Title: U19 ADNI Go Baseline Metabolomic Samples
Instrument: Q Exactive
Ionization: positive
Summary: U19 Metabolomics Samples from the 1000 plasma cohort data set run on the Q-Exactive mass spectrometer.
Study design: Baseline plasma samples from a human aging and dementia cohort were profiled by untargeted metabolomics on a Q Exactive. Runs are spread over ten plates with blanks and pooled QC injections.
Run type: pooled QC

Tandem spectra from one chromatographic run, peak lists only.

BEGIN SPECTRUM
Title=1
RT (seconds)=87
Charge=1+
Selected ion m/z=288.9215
53.0507	55
86.9607	72
90.9771	1000
92.9462	66
95.0546	69
96.1296	66
164.9205	169
167.1126	73
220.9346	224
242.7248	72
END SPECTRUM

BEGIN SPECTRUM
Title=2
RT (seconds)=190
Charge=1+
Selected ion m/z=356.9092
66.9984	41
80.9483	68
90.9770	1000
157.9195	46
164.9202	66
184.0265	45
188.2439	48
220.1810	47
220.9342	535
239.1320	50
247.2893	44
262.9915	41
271.9263	52
275.8868	46
288.9217	294
298.0604	44
END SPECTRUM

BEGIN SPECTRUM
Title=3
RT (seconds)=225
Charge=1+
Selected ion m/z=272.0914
67.9568	57
74.0499	65
82.9453	95
84.9601	73
90.9771	1000
95.0862	52
97.9538	44
116.8404	55
192.9107	106
210.9215	63
228.1016	124
244.2702	66
272.0913	101
END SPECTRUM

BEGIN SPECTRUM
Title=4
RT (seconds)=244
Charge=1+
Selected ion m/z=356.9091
80.9484	67
90.9771	1000
117.9630	40
220.7905	43
220.9343	715
288.9212	334
347.9581	46
END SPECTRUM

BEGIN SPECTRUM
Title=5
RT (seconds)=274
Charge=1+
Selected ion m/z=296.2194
57.0707	21
60.0452	22
65.9768	12
69.0707	17
74.8969	11
80.9484	117
82.9454	89
83.0861	11
90.9771	134
163.9016	10
183.0857	11
214.9169	13
232.9236	21
246.9438	15
250.9337	18
254.2843	16
264.1926	16
296.2192	1000
END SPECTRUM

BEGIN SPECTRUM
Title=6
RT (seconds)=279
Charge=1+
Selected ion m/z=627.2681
90.9771	153
91.8711	54
91.8856	68
127.9146	56
140.8187	66
163.0362	62
258.7194	60
268.0967	1000
269.0996	204
286.1069	510
288.9223	147
314.1385	165
334.7788	66
339.2838	62
351.1351	62
401.2990	70
567.8688	68
601.5368	66
END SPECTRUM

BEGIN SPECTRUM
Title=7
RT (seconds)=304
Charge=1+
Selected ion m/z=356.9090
80.9484	114
82.9453	62
90.9771	1000
220.9344	607
252.7603	49
288.9214	207
END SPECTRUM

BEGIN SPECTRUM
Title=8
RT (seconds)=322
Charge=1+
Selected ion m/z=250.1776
55.9400	61
80.9484	613
82.9404	85
90.9771	243
107.0852	72
114.8978	72
125.0791	69
134.1244	78
195.0798	107
221.9205	86
250.1774	1000
END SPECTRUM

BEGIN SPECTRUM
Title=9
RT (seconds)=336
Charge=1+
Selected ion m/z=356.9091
54.9701	41
80.9484	110
82.9456	60
85.0653	41
90.9771	1000
168.9192	76
208.9119	55
220.9346	581
221.1121	42
288.9214	305
END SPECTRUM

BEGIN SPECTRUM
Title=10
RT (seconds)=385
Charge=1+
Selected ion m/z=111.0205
55.9353	43
59.0186	45
69.0454	76
70.0294	79
70.0658	147
87.0045	1000
88.0047	730
89.0025	416
96.0098	143
97.0099	622
98.0076	111
103.9553	43
END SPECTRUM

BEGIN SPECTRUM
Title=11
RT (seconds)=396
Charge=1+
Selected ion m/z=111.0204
64.9645	41
69.0455	65
70.0659	102
77.9995	73
83.0611	48
87.0045	1000
88.0047	710
89.0025	260
94.9424	45
96.0099	85
97.0099	548
98.0079	191
98.0522	48
END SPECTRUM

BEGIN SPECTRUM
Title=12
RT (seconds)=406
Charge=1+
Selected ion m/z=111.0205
64.9024	56
69.0454	133
70.0295	79
70.0658	193
71.0610	67
72.8881	57
72.9379	70
76.0313	63
78.9626	65
83.8746	66
84.0814	76
87.0045	863
88.0047	1000
89.0024	510
96.0097	178
97.0099	574
98.0076	307
END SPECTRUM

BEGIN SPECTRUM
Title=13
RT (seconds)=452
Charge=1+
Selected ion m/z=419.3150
57.0706	330
71.0861	609
72.0896	62
85.1016	373
149.0232	1000
150.0265	78
251.0815	45
321.1589	133
321.2965	40
END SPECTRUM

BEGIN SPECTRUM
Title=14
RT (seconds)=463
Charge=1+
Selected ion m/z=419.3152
57.0706	220
71.0861	474
85.1017	288
149.0232	1000
150.0266	93
END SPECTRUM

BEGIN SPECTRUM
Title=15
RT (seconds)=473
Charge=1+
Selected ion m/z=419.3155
57.0706	302
71.0862	635
85.1017	389
149.0232	1000
150.0266	123
321.1604	44
END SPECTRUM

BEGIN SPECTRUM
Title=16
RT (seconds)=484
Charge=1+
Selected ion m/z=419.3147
57.0706	280
71.0862	649
85.1017	447
149.0232	1000
150.0266	136
321.1596	73
END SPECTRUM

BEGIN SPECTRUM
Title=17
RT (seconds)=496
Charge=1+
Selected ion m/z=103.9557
58.0659	59
59.0611	309
60.0644	70
60.0815	50
62.9297	1000
64.0164	79
64.9279	83
END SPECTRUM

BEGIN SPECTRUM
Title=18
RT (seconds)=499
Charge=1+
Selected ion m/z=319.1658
57.8966	10
62.0437	10
62.0588	10
64.9781	30
69.8830	10
69.9702	12
75.0847	13
90.9770	180
169.7947	15
182.8947	15
184.8887	219
228.0508	12
250.9151	21
252.8760	37
305.2681	13
319.1660	1000
END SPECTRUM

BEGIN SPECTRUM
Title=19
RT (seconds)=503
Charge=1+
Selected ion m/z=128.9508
77.9993	78
86.0069	69
87.0045	1000
96.0097	136
111.9686	51
113.9638	656
END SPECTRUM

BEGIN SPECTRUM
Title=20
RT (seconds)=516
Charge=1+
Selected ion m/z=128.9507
77.9992	83
86.0068	63
87.0045	1000
96.0097	137
111.9685	42
113.9638	619
END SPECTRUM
